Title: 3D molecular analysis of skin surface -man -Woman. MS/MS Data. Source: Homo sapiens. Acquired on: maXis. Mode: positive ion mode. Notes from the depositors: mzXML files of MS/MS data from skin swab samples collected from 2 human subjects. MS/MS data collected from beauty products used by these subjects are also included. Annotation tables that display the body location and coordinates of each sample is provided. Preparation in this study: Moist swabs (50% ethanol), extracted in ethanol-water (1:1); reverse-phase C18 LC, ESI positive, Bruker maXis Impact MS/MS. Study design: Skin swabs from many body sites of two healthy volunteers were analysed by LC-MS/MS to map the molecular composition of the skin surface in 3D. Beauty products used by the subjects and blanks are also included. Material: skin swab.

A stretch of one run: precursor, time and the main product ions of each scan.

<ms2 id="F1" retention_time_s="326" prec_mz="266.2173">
<mz>264.1691 255.8800 255.8258 225.0887 223.1431 221.9111 191.0996 169.0477 161.1263 109.0966</mz>
<intensity>88 77 67 70 70 63 61 100 100 75</intensity>
</ms2>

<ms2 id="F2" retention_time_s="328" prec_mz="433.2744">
<mz>431.3186 418.2606 395.1478 359.1909 315.1677 298.2821 285.1756 219.1771 125.0928 121.0985</mz>
<intensity>89 87 84 84 100 89 82 84 100 82</intensity>
</ms2>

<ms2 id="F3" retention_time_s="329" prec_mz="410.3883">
<mz>408.2402 393.3488 375.8091 280.1502 258.2061 239.1470 188.1017 187.1530 123.0468 97.1001</mz>
<intensity>100 87 63 56 60 57 57 71 57 60</intensity>
</ms2>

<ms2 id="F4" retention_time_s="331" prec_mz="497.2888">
<mz>495.2667 494.3223 333.1575 331.6844 331.1590 328.1599 293.1865 281.2072 279.1984 147.1137</mz>
<intensity>85 100 85 89 85 90 80 87 77 82</intensity>
</ms2>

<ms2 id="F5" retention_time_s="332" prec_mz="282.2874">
<mz>264.2662 263.1900 262.2287 225.1813 224.2058 167.1049 160.0520 157.1222 139.0724 101.9503</mz>
<intensity>82 57 58 58 67 57 77 78 53 100</intensity>
</ms2>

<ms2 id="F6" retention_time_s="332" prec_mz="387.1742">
<mz>341.1350 332.7798 329.2494 327.7309 324.0591 305.1048 285.1926 227.1357 217.1901 136.9219</mz>
<intensity>100 42 37 43 38 73 54 38 41 53</intensity>
</ms2>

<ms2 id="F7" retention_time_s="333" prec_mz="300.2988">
<mz>283.2815 282.2790 265.2642 263.2674 252.2675 238.0618 203.1809 165.1221 127.1132 125.1307</mz>
<intensity>45 100 11 12 42 11 11 11 12 12</intensity>
</ms2>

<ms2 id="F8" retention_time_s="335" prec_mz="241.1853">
<mz>225.1485 225.1247 208.1216 207.1176 205.2007 203.1810 187.1163 175.1307 158.1092 147.0461</mz>
<intensity>63 58 65 52 64 71 100 51 54 74</intensity>
</ms2>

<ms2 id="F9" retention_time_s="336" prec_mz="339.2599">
<mz>339.2550 337.1931 337.1056 294.2129 293.2108 213.0945 193.1170 165.1681 144.9323 109.0987</mz>
<intensity>63 13 100 12 11 11 17 12 12 11</intensity>
</ms2>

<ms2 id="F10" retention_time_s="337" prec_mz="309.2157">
<mz>307.1889 302.1432 294.7081 293.1045 292.2125 291.2014 281.1604 160.1426 151.1186 119.0464</mz>
<intensity>100 53 54 55 57 54 55 52 51 59</intensity>
</ms2>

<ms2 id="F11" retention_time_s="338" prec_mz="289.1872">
<mz>289.1832 287.1923 273.2117 268.1660 219.1065 213.1528 211.2016 197.0465 144.0973 111.0762</mz>
<intensity>100 31 48 31 28 31 34 35 37 31</intensity>
</ms2>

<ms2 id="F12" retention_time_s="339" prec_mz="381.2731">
<mz>379.2528 379.2035 379.1761 378.7006 296.1825 257.1583 221.1440 207.1404 174.0498 109.1029</mz>
<intensity>100 55 46 46 51 41 46 43 46 49</intensity>
</ms2>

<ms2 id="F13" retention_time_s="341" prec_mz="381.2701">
<mz>379.2426 379.2050 373.2286 365.2852 343.2697 310.8372 277.1470 246.0844 237.1844 179.1088</mz>
<intensity>100 65 42 38 48 44 38 35 36 42</intensity>
</ms2>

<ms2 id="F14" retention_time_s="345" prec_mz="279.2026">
<mz>277.1682 262.1802 252.1245 223.1995 223.1014 169.1330 153.0845 133.0944 119.0854 91.0492</mz>
<intensity>59 66 100 56 57 64 64 63 61 61</intensity>
</ms2>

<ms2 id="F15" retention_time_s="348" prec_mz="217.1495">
<mz>201.1210 200.1287 199.1343 181.0450 176.1408 176.0932 172.1462 171.1090 153.0867 105.0685</mz>
<intensity>59 59 58 68 56 63 56 63 100 73</intensity>
</ms2>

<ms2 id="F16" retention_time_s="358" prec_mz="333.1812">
<mz>331.1892 313.1789 281.2009 253.2128 250.1287 227.0371 205.1206 201.1467 161.9158 111.0135</mz>
<intensity>29 28 35 100 39 28 33 29 28 32</intensity>
</ms2>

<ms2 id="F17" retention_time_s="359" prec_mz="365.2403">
<mz>363.2493 363.1783 349.2065 330.0268 319.2660 235.1296 231.1287 205.1463 171.0333 155.0835</mz>
<intensity>67 100 65 91 64 72 71 64 64 71</intensity>
</ms2>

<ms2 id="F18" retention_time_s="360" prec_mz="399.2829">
<mz>388.2295 349.2250 327.1911 296.3374 296.2947 261.9713 233.1744 167.1103 162.0297 121.0966</mz>
<intensity>25 25 25 25 100 25 25 27 25 25</intensity>
</ms2>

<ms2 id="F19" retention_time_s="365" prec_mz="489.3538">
<mz>487.3372 487.2998 474.4546 425.2141 418.9828 348.2183 293.8247 238.1515 160.0348 145.0118</mz>
<intensity>65 100 76 64 71 69 71 99 92 69</intensity>
</ms2>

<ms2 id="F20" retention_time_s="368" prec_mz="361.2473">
<mz>354.7132 328.1238 299.1700 285.1995 280.2203 256.1094 237.2029 231.1728 221.1086 171.0331</mz>
<intensity>100 88 86 86 88 82 79 89 84 79</intensity>
</ms2>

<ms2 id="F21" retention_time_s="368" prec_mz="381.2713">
<mz>379.2429 379.1346 363.1400 341.0538 328.2392 320.2229 277.2134 277.1803 269.1905 233.0648</mz>
<intensity>100 13 11 13 13 12 12 14 13 12</intensity>
</ms2>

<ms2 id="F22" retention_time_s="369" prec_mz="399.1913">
<mz>397.2809 380.3021 330.8659 326.3095 296.2964 283.2591 246.9314 223.1315 127.0752 95.0810</mz>
<intensity>16 11 13 11 36 100 11 11 12 11</intensity>
</ms2>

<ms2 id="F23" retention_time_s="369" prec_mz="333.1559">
<mz>314.2583 307.2060 280.1837 270.0729 253.2090 239.2365 209.1015 154.1306 136.1147 105.0339</mz>
<intensity>88 92 92 97 75 100 97 78 75 100</intensity>
</ms2>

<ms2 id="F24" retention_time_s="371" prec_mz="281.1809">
<mz>265.2184 265.1336 219.0832 204.7814 166.0647 151.1165 136.9775 114.0981 91.0759 88.1183</mz>
<intensity>95 100 95 74 72 89 84 93 82 89</intensity>
</ms2>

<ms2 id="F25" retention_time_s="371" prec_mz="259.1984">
<mz>257.1808 232.1603 213.1485 201.1860 199.1362 160.0521 149.0949 139.1066 121.1008 97.0649</mz>
<intensity>64 60 100 52 56 60 52 48 92 58</intensity>
</ms2>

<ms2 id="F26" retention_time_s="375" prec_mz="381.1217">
<mz>379.2810 379.0688 338.1491 327.1800 298.2447 297.2660 241.0684 223.1196 216.9967 145.0139</mz>
<intensity>83 74 89 98 72 94 100 74 93 78</intensity>
</ms2>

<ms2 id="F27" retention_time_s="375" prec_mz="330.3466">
<mz>328.7081 328.3268 311.2270 302.1965 297.2008 238.8887 184.8704 173.1374 117.0722 105.0808</mz>
<intensity>76 89 74 81 81 73 89 100 79 81</intensity>
</ms2>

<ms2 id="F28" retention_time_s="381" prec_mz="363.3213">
<mz>327.0726 301.2740 268.7047 257.2578 227.1932 203.0679 195.1231 177.1103 168.0714 133.0880</mz>
<intensity>67 57 63 72 53 64 49 54 53 100</intensity>
</ms2>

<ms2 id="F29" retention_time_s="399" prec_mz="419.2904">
<mz>391.2032 387.7547 380.7366 380.2426 357.2026 329.6794 314.9172 290.0157 266.9779 265.1632</mz>
<intensity>39 38 34 100 45 36 38 37 34 42</intensity>
</ms2>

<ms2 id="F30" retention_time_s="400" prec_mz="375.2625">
<mz>373.2903 359.3384 347.3824 294.1789 224.0301 197.1248 195.1209 147.8266 109.0946 93.0676</mz>
<intensity>65 65 68 59 76 59 100 63 64 85</intensity>
</ms2>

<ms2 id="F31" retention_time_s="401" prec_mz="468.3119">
<mz>466.3149 465.3117 465.2639 432.3259 427.2988 424.7536 421.2417 389.0884 367.8846 310.7672</mz>
<intensity>80 71 52 47 100 48 47 47 45 52</intensity>
</ms2>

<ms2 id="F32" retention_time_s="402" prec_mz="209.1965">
<mz>192.1825 192.0942 191.8653 191.1789 189.1678 164.1110 149.1362 136.1217 136.0984 115.1080</mz>
<intensity>21 24 19 100 23 27 21 21 21 19</intensity>
</ms2>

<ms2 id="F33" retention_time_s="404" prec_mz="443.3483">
<mz>411.7379 408.3044 398.7538 355.1894 315.1858 299.2112 298.2412 291.2272 180.0824 136.1147</mz>
<intensity>77 69 90 71 96 86 64 100 66 75</intensity>
</ms2>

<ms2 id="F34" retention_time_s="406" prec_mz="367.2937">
<mz>365.2467 365.2251 335.2865 307.2133 286.0340 275.2061 222.1429 219.1158 185.1657 91.0532</mz>
<intensity>100 48 49 51 49 46 64 51 53 77</intensity>
</ms2>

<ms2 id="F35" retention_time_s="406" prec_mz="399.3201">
<mz>397.7376 368.1867 344.1005 318.8146 283.2304 279.1988 253.0582 220.2220 187.2350 125.0954</mz>
<intensity>78 62 50 100 82 64 54 55 64 72</intensity>
</ms2>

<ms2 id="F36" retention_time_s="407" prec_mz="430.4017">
<mz>428.3716 428.3159 409.7983 333.3252 312.2997 311.2952 267.2741 161.0332 127.1426 127.0394</mz>
<intensity>100 13 9 9 9 41 9 9 8 10</intensity>
</ms2>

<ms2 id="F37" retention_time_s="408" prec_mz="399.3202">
<mz>397.2964 358.7356 347.1084 345.1867 328.2144 323.2290 321.2284 253.1975 160.2008 128.9488</mz>
<intensity>72 78 77 72 100 75 70 75 94 77</intensity>
</ms2>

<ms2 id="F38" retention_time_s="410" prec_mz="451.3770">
<mz>442.6658 342.2014 340.2053 283.1716 221.1381 211.1989 206.0649 199.1250 193.1632 133.0842</mz>
<intensity>48 48 53 100 45 43 55 47 67 96</intensity>
</ms2>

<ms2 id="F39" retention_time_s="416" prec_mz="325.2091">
<mz>323.2678 323.1891 304.1855 295.1457 288.7427 285.2799 284.1786 249.2132 143.1052 106.9825</mz>
<intensity>64 75 77 83 64 63 100 67 61 66</intensity>
</ms2>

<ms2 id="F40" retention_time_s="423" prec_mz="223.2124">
<mz>221.1915 221.0850 205.1938 203.1811 195.1683 181.0533 165.1632 132.0520 123.1065 121.1118</mz>
<intensity>23 32 100 29 30 30 28 27 30 32</intensity>
</ms2>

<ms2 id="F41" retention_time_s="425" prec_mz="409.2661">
<mz>407.2769 407.2190 393.2968 393.1982 391.3377 378.3341 327.2669 290.0975 259.2694 256.1290</mz>
<intensity>93 100 46 59 48 51 45 61 54 57</intensity>
</ms2>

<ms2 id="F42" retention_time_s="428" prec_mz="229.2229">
<mz>227.1530 224.9934 187.9818 181.1309 173.1453 166.1058 137.1360 120.9564 118.0909 109.1071</mz>
<intensity>84 78 84 78 73 71 86 94 70 100</intensity>
</ms2>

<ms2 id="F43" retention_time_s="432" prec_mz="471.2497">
<mz>468.4086 451.3127 445.4340 433.2826 405.7231 391.2728 347.1453 311.2626 240.9975 163.0421</mz>
<intensity>58 60 61 60 67 100 61 65 65 64</intensity>
</ms2>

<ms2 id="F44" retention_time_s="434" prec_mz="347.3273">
<mz>345.2468 345.1383 345.0676 331.1953 286.3030 285.9356 199.1587 152.0057 151.1016 101.8881</mz>
<intensity>88 96 80 59 92 90 100 51 88 67</intensity>
</ms2>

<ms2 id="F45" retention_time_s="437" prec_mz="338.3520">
<mz>322.3231 321.3085 293.2543 282.2772 247.2434 223.1965 167.1459 123.1196 101.0800 99.0949</mz>
<intensity>74 100 50 47 54 48 49 54 46 69</intensity>
</ms2>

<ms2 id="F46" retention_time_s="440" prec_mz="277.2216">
<mz>275.2257 257.0883 237.1173 233.0619 214.2497 163.9760 161.0937 135.1159 107.0114 105.0645</mz>
<intensity>83 62 67 72 55 100 78 75 75 72</intensity>
</ms2>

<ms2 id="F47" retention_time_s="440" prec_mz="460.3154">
<mz>458.3540 457.3347 423.7864 388.2317 351.7137 251.1368 232.1180 183.1185 153.0922 144.0736</mz>
<intensity>100 65 29 30 35 39 32 37 30 30</intensity>
</ms2>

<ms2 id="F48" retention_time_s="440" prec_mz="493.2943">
<mz>467.2679 455.3678 453.0774 414.3255 413.3228 356.0153 321.2389 233.0680 195.1210 124.0845</mz>
<intensity>39 31 32 79 100 29 29 30 29 35</intensity>
</ms2>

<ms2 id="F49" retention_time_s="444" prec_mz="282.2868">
<mz>247.2361 243.2310 220.2128 217.1461 206.0651 135.1111 128.1047 111.1203 99.8970 95.0810</mz>
<intensity>45 100 26 29 33 31 28 30 25 27</intensity>
</ms2>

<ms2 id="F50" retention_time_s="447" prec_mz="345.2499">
<mz>343.2260 330.9167 328.0196 271.0715 247.2538 210.0168 202.9742</mz>
<intensity>64 100 64 73 91 86 66</intensity>
</ms2>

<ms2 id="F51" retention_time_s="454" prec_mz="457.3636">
<mz>455.3449 455.3015 455.2067 441.3776 419.2431 321.0821 317.2529 273.1892 180.1066 161.8474</mz>
<intensity>83 48 100 75 52 62 54 48 48 49</intensity>
</ms2>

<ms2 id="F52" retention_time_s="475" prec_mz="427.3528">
<mz>425.2982 372.2341 324.7980 315.0024 299.0774 296.8787 289.2438 193.1993 145.1747 116.1160</mz>
<intensity>100 32 32 30 30 28 32 43 28 28</intensity>
</ms2>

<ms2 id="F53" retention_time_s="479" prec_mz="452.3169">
<mz>450.3249 441.8124 441.3148 440.1449 432.2228 247.9615 221.1443 209.0470 188.1593 166.0827</mz>
<intensity>79 63 72 100 61 62 85 72 71 70</intensity>
</ms2>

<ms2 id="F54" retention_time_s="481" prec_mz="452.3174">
<mz>450.2818 449.1929 382.3018 381.2976 339.2189 301.0872 262.2355 253.1278 243.1527 135.0003</mz>
<intensity>62 43 55 100 36 33 37 31 46 30</intensity>
</ms2>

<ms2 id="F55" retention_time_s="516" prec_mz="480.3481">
<mz>477.8341 477.3439 477.2881 399.2147 351.6909 351.2021 341.3514 335.1984 276.1473 232.1238</mz>
<intensity>75 73 100 80 73 76 66 69 65 87</intensity>
</ms2>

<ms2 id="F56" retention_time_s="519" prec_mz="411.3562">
<mz>408.7550 402.4064 396.4363 393.2962 374.4063 331.1591 296.2375 264.2210 255.2280 192.0142</mz>
<intensity>100 90 90 85 81 95 98 81 95 98</intensity>
</ms2>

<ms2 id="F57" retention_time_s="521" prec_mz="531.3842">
<mz>529.3800 528.8903 528.6105 520.3721 472.9981 465.3337 411.2131 361.1063 256.2751 173.1531</mz>
<intensity>67 100 99 67 74 76 69 63 63 60</intensity>
</ms2>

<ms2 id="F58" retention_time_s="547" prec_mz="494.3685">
<mz>453.0858 359.1538 333.2376 312.2461 300.9800 270.9797 173.0772 138.8708 137.0695 134.9996</mz>
<intensity>56 63 45 55 45 46 49 57 57 100</intensity>
</ms2>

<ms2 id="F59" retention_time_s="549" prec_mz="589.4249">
<mz>587.5560 587.4274 586.9366 578.4313 450.9900 389.1757 382.9933 353.2313 316.0032 297.2289</mz>
<intensity>100 61 82 65 94 59 70 66 72 72</intensity>
</ms2>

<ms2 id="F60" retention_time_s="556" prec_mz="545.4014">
<mz>543.6362 543.3821 542.9028 534.3987 501.9206 407.9503 294.9271 270.9762 177.0243 135.0025</mz>
<intensity>50 68 50 50 50 45 44 100 49 45</intensity>
</ms2>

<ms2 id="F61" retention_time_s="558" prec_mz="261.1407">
<mz>259.0737 258.7407</mz>
<intensity>100 35</intensity>
</ms2>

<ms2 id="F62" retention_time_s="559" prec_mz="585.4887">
<mz>583.3198 582.9443 581.7272 547.3727 485.5029 315.0074 270.9900 226.9594 176.0673 134.9994</mz>
<intensity>73 43 43 43 43 100 48 42 36 39</intensity>
</ms2>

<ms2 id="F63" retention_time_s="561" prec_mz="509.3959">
<mz>507.8042 484.9286 433.2128 390.8735 380.2523 380.1397 336.0123 332.9404 315.0133 197.9168</mz>
<intensity>100 49 49 55 55 48 50 48 54 67</intensity>
</ms2>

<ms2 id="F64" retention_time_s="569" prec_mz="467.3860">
<mz>465.3683 430.1440 428.3381 402.2430 384.1698 286.0035 265.9640 255.2282 135.0026 133.9824</mz>
<intensity>77 87 92 96 90 96 98 81 100 92</intensity>
</ms2>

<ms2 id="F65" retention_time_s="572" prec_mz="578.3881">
<mz>576.3759 575.8868 575.4147 574.9075 513.9371 508.9264 390.1852 309.9893 271.9901 265.9616</mz>
<intensity>53 48 99 100 56 58 53 78 45 46</intensity>
</ms2>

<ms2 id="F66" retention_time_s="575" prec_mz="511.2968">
<mz>509.7640 509.5920 509.3732 508.5829 385.9007 376.9805 359.3133 267.2097 219.0603 142.9368</mz>
<intensity>26 38 21 34 23 23 25 25 28 100</intensity>
</ms2>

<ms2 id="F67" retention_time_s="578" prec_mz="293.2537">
<mz>291.1711 273.2176 273.1563 270.1353 252.1946 226.9470 217.1054 160.1318 158.9631 94.0573</mz>
<intensity>11 27 11 11 12 30 18 100 25 11</intensity>
</ms2>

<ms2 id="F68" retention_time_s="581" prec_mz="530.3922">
<mz>527.9423 527.2932 476.8472 463.7229 417.2094 363.1681 329.8941 236.1324 225.1645 135.0077</mz>
<intensity>54 54 49 72 48 68 57 69 53 100</intensity>
</ms2>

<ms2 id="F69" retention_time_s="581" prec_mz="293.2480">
<mz>291.0754 289.0654 226.9479 175.0340 161.1423 160.1324 158.9676 158.0148 142.1267 118.0978</mz>
<intensity>15 12 16 13 11 100 22 16 13 14</intensity>
</ms2>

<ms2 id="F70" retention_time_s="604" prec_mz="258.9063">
<mz>257.1048 203.0483 193.0337 169.0690 122.9201</mz>
<intensity>80 80 100 100 82</intensity>
</ms2>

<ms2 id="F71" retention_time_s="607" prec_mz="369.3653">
<mz>367.1953 367.1649 300.9326 293.7637 255.8429 217.1998 191.0454 190.1579 164.0219 119.9999</mz>
<intensity>82 100 82 78 87 100 82 76 89 96</intensity>
</ms2>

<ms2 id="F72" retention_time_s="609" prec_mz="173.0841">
<mz>171.0974 159.0734 134.0923 130.0328</mz>
<intensity>100 80 98 82</intensity>
</ms2>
